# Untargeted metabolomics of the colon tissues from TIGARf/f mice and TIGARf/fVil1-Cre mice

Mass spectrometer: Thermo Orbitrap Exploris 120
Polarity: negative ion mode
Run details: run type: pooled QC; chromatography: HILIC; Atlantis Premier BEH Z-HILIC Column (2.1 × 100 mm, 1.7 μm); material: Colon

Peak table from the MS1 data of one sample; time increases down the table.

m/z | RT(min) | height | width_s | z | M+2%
71.0139 | 4.93 | 9.4e5 | 8 | - | -
259.0660 | 4.93 | 8.0e5 | 4 | - | -
256.0915 | 4.93 | 6.6e5 | 5 | 1 | -
168.9893 | 4.93 | 1.2e6 | 4 | - | -
152.9958 | 4.93 | 4.4e5 | 1 | - | -
306.0290 | 4.94 | 9.2e5 | 12 | - | -
174.0884 | 4.94 | 3.1e6 | 4 | 1 | -
411.1259 | 4.94 | 4.4e5 | 3 | 1 | -
200.0564 | 4.94 | 1.7e6 | 2 | 1 | -
87.0088 | 4.94 | 1.7e6 | 2 | - | -
179.0561 | 4.95 | 2.8e6 | 2 | - | -
378.1038 | 4.95 | 1.1e6 | 3 | 1 | 5
114.0561 | 4.95 | 9.8e5 | 2 | 1 | -
99.0088 | 4.96 | 9.5e5 | 4 | - | -
131.0350 | 4.96 | 3.8e6 | 3 | 1 | -
87.0451 | 4.96 | 1.5e6 | 2 | 1 | -
185.0568 | 4.96 | 8.9e5 | 3 | - | -
378.0971 | 4.97 | 3.8e6 | 3 | 1 | 4
147.0299 | 4.97 | 2.2e6 | 2 | - | -
200.0565 | 4.97 | 2.1e6 | 5 | - | -
87.0088 | 4.97 | 1.4e6 | 4 | - | -
168.9894 | 4.97 | 1.2e6 | 2 | - | -
74.0248 | 4.97 | 1.1e6 | 1 | - | -
114.0561 | 4.97 | 8.6e5 | 2 | - | -
158.0459 | 4.97 | 5.1e5 | 3 | - | -
298.0239 | 4.97 | 3.4e6 | 13 | - | -
214.0417 | 4.97 | 4.0e5 | 4 | - | -
140.0118 | 4.98 | 1.6e6 | 3 | - | -
594.0620 | 4.98 | 7.5e5 | 3 | 1 | -
141.0170 | 4.98 | 3.2e6 | 4 | - | -
179.0561 | 4.98 | 2.5e6 | 1 | - | -
83.0251 | 4.98 | 6.4e5 | 2 | - | -
243.0275 | 4.98 | 4.0e5 | 3 | - | -
147.0299 | 4.98 | 2.0e6 | 2 | - | -
217.0030 | 4.98 | 1.1e6 | 4 | - | -
85.0295 | 4.98 | 8.0e5 | 2 | - | -
88.0404 | 4.99 | 2.8e6 | 5 | - | -
168.9894 | 4.99 | 1.3e6 | 8 | - | -
408.1620 | 4.99 | 4.4e5 | 4 | 1 | -
74.0248 | 5.00 | 1.1e6 | 3 | - | -
103.0037 | 5.00 | 7.1e5 | 4 | - | -
141.0170 | 5.00 | 2.9e6 | 2 | - | -
83.0251 | 5.00 | 6.5e5 | 7 | - | -
129.0194 | 5.01 | 2.3e6 | 4 | - | -
99.0088 | 5.01 | 7.3e5 | 3 | - | -
299.0263 | 5.02 | 2.8e6 | 7 | 1 | -
214.0421 | 5.02 | 5.4e5 | 6 | - | -
140.0118 | 5.02 | 1.9e6 | 2 | - | -
85.0295 | 5.02 | 1.2e6 | 4 | - | -
114.0561 | 5.02 | 1.0e6 | 1 | - | -
141.0170 | 5.03 | 2.8e6 | 6 | - | -
179.0561 | 5.03 | 2.5e6 | 5 | - | -
362.0852 | 5.03 | 4.1e5 | 9 | - | -
112.0517 | 5.04 | 2.0e6 | 7 | - | -
296.0517 | 5.04 | 1.6e6 | 9 | - | -
158.0459 | 5.04 | 9.5e5 | 2 | 1 | -
167.0462 | 5.04 | 6.8e5 | 1 | 1 | -
88.0404 | 5.04 | 2.6e6 | 1 | - | -
185.0568 | 5.04 | 2.1e6 | 2 | 1 | -
114.0561 | 5.04 | 1.7e6 | 2 | 1 | -
165.0404 | 5.04 | 7.9e5 | 4 | 1 | -
533.0894 | 5.04 | 4.3e5 | 7 | 1 | -
140.0118 | 5.05 | 3.5e6 | 2 | - | -
200.0564 | 5.05 | 2.2e6 | 2 | - | -
451.0861 | 5.05 | 4.8e6 | 4 | 1 | 3
89.0244 | 5.05 | 2.7e6 | 10 | - | -
147.0299 | 5.05 | 1.8e6 | 4 | - | -
191.0197 | 5.05 | 1.7e6 | 7 | - | -
467.0601 | 5.05 | 1.3e6 | 3 | 1 | 9
313.9739 | 5.05 | 1.2e6 | 3 | 1 | -
688.1241 | 5.05 | 1.0e6 | 4 | - | -
230.9968 | 5.05 | 9.7e5 | 2 | - | -
704.0982 | 5.05 | 5.7e5 | 3 | 1 | -
348.0389 | 5.05 | 4.1e5 | 3 | - | -
881.1981 | 5.05 | 4.1e5 | 2 | 1 | -
152.9959 | 5.06 | 2.4e6 | 3 | 1 | -
666.1421 | 5.06 | 6.1e5 | 3 | 1 | -
88.0404 | 5.06 | 2.7e6 | 6 | - | -
429.1041 | 5.06 | 1.2e6 | 2 | 1 | -
74.0247 | 5.06 | 9.7e5 | 1 | - | -
215.0456 | 5.06 | 5.2e5 | 3 | - | -
270.1096 | 5.06 | 4.9e5 | 2 | 1 | -
903.1799 | 5.06 | 4.4e5 | 3 | 1 | -
503.1756 | 5.06 | 4.0e5 | 2 | - | -
625.2573 | 5.07 | 1.2e6 | 4 | 1 | -
225.0616 | 5.07 | 8.9e5 | 2 | - | -
246.0442 | 5.07 | 5.7e5 | 16 | 1 | -
410.5630 | 5.07 | 3.0e6 | 4 | 2 | -
822.1341 | 5.07 | 4.8e5 | 4 | 1 | 10
324.0936 | 5.08 | 3.2e6 | 3 | 1 | -
147.0299 | 5.08 | 1.6e6 | 5 | - | -
103.0037 | 5.08 | 1.4e6 | 5 | - | -
255.0722 | 5.08 | 8.0e5 | 6 | 1 | -
85.0043 | 5.08 | 4.4e5 | 14 | - | -
887.2912 | 5.08 | 4.4e5 | 4 | - | -
116.0353 | 5.08 | 4.3e5 | 4 | - | -
543.1143 | 5.08 | 4.4e5 | 2 | 1 | -
110.9853 | 5.09 | 5.3e5 | 1 | - | -
202.0721 | 5.09 | 5.1e5 | 3 | - | -
146.9660 | 5.09 | 6.3e5 | 2 | - | -
239.1150 | 5.10 | 1.3e6 | 3 | 1 | -
445.1308 | 5.10 | 6.0e5 | 2 | 1 | -
303.0327 | 5.11 | 6.3e5 | 3 | - | -
672.2357 | 5.11 | 5.7e5 | 4 | 1 | -
217.0030 | 5.11 | 1.2e6 | 11 | - | -
350.0398 | 5.12 | 4.3e5 | 7 | 1 | 22
328.0585 | 5.12 | 3.6e6 | 7 | - | -
110.9853 | 5.12 | 3.4e6 | 3 | - | -
128.0353 | 5.12 | 7.1e5 | 2 | - | -
344.0317 | 5.13 | 9.7e5 | 7 | - | -
143.0462 | 5.13 | 7.0e5 | 2 | - | -
657.1242 | 5.13 | 5.0e5 | 3 | 1 | -
191.0197 | 5.14 | 1.5e6 | 2 | - | -
216.9812 | 5.14 | 5.1e5 | 4 | - | -
161.0455 | 5.14 | 2.0e6 | 5 | - | -
334.0715 | 5.15 | 3.3e6 | 3 | - | -
611.2416 | 5.15 | 1.7e6 | 3 | 1 | -
191.0197 | 5.15 | 1.6e6 | 1 | - | -
147.0300 | 5.16 | 1.8e6 | 2 | - | -
83.0251 | 5.16 | 6.4e5 | 8 | - | -
87.0087 | 5.17 | 2.4e6 | 5 | - | -
369.0781 | 5.17 | 4.2e5 | 3 | - | -
143.0462 | 5.17 | 8.2e5 | 2 | - | -
418.0013 | 5.17 | 4.0e5 | 2 | - | -
684.0835 | 5.17 | 5.8e5 | 5 | 1 | -
128.0353 | 5.18 | 1.6e6 | 1 | - | -
325.9909 | 5.18 | 4.5e5 | 7 | - | -
147.0299 | 5.18 | 2.5e6 | 2 | - | -
635.1421 | 5.18 | 1.4e6 | 3 | 1 | -
991.1671 | 5.18 | 4.9e5 | 5 | 1 | -
653.1395 | 5.19 | 1.5e6 | 2 | 1 | -
562.0358 | 5.19 | 6.2e5 | 5 | - | -
268.0860 | 5.19 | 5.3e5 | 7 | 1 | -
254.0783 | 5.19 | 3.3e6 | 4 | 1 | -
307.0744 | 5.19 | 2.0e6 | 4 | - | -
969.1852 | 5.19 | 1.6e6 | 3 | 1 | 14
143.0462 | 5.19 | 1.3e6 | 3 | 1 | -
160.0074 | 5.19 | 1.1e6 | 4 | - | -
177.0339 | 5.19 | 1.0e6 | 3 | - | -
329.0621 | 5.19 | 4.7e5 | 7 | - | -
574.1556 | 5.19 | 4.2e5 | 2 | - | -
744.1050 | 5.19 | 4.0e5 | 5 | 1 | -
112.0517 | 5.20 | 1.7e6 | 2 | - | -
141.0170 | 5.20 | 1.6e6 | 3 | - | -
210.0884 | 5.20 | 7.1e5 | 4 | - | -
406.0013 | 5.20 | 6.8e5 | 7 | - | -
179.0462 | 5.20 | 5.0e5 | 5 | - | -
76.5195 | 5.20 | 4.4e5 | 4 | - | -
191.0197 | 5.21 | 2.9e6 | 4 | - | -
179.0561 | 5.21 | 2.1e6 | 21 | - | -
460.0250 | 5.21 | 4.7e5 | 3 | - | -
664.1183 | 5.21 | 4.9e6 | 3 | 1 | 5
196.8948 | 5.21 | 2.9e6 | 2 | - | -
774.0943 | 5.21 | 2.1e6 | 3 | 1 | -
282.9445 | 5.21 | 9.3e5 | 2 | - | -
190.9516 | 5.21 | 6.5e5 | 2 | - | -
161.0455 | 5.21 | 4.0e6 | 2 | 1 | -
99.0452 | 5.21 | 1.2e6 | 2 | - | -
210.9105 | 5.21 | 1.0e6 | 2 | - | -
178.8843 | 5.21 | 6.0e5 | 2 | - | -
197.8950 | 5.21 | 4.6e5 | 2 | - | -
89.0244 | 5.22 | 2.8e6 | 3 | 1 | -
264.9340 | 5.22 | 1.2e6 | 2 | - | -
796.0763 | 5.22 | 7.2e5 | 3 | - | -
225.0616 | 5.22 | 4.0e6 | 8 | - | -
88.0404 | 5.22 | 3.0e6 | 2 | - | -
103.0037 | 5.22 | 1.1e6 | 5 | - | -
386.0424 | 5.22 | 1.1e6 | 3 | - | -
99.0088 | 5.22 | 1.1e6 | 7 | - | -
232.0826 | 5.22 | 6.8e5 | 7 | - | -
195.0510 | 5.23 | 2.8e6 | 6 | 1 | -
191.0197 | 5.23 | 2.5e6 | 9 | - | -
188.9626 | 5.23 | 8.8e5 | 4 | - | -
413.0803 | 5.23 | 5.2e5 | 3 | - | -
168.0278 | 5.23 | 2.9e6 | 3 | 1 | -
304.0787 | 5.23 | 2.9e6 | 3 | - | -
319.0742 | 5.23 | 6.7e5 | 3 | - | -
280.0204 | 5.23 | 6.0e5 | 2 | - | -
173.0092 | 5.23 | 4.5e5 | 6 | - | -
129.0194 | 5.24 | 4.6e6 | 4 | - | -
165.0405 | 5.24 | 2.0e6 | 11 | - | -
147.0429 | 5.24 | 1.3e6 | 2 | - | -
119.0350 | 5.24 | 9.7e5 | 3 | - | -
100.9336 | 5.24 | 8.9e5 | 2 | - | -
245.1143 | 5.24 | 8.2e5 | 3 | - | -
100.0404 | 5.24 | 7.6e5 | 3 | - | -
281.9840 | 5.24 | 6.9e5 | 2 | - | -
832.1398 | 5.24 | 6.5e5 | 3 | - | -
388.0645 | 5.24 | 4.6e5 | 7 | - | -
154.0622 | 5.24 | 4.6e5 | 4 | - | -
278.0517 | 5.24 | 4.2e5 | 3 | - | -
184.0017 | 5.24 | 4.1e5 | 8 | - | -
309.1095 | 5.24 | 3.9e5 | 2 | - | -
101.0244 | 5.24 | 2.4e6 | 11 | - | -
183.9707 | 5.24 | 1.7e6 | 3 | - | -
111.0088 | 5.24 | 1.5e6 | 7 | - | -
85.0295 | 5.24 | 1.5e6 | 4 | - | -
331.0550 | 5.24 | 1.1e6 | 2 | - | -
174.0230 | 5.24 | 7.4e5 | 3 | - | -
172.0615 | 5.24 | 4.8e5 | 2 | - | -
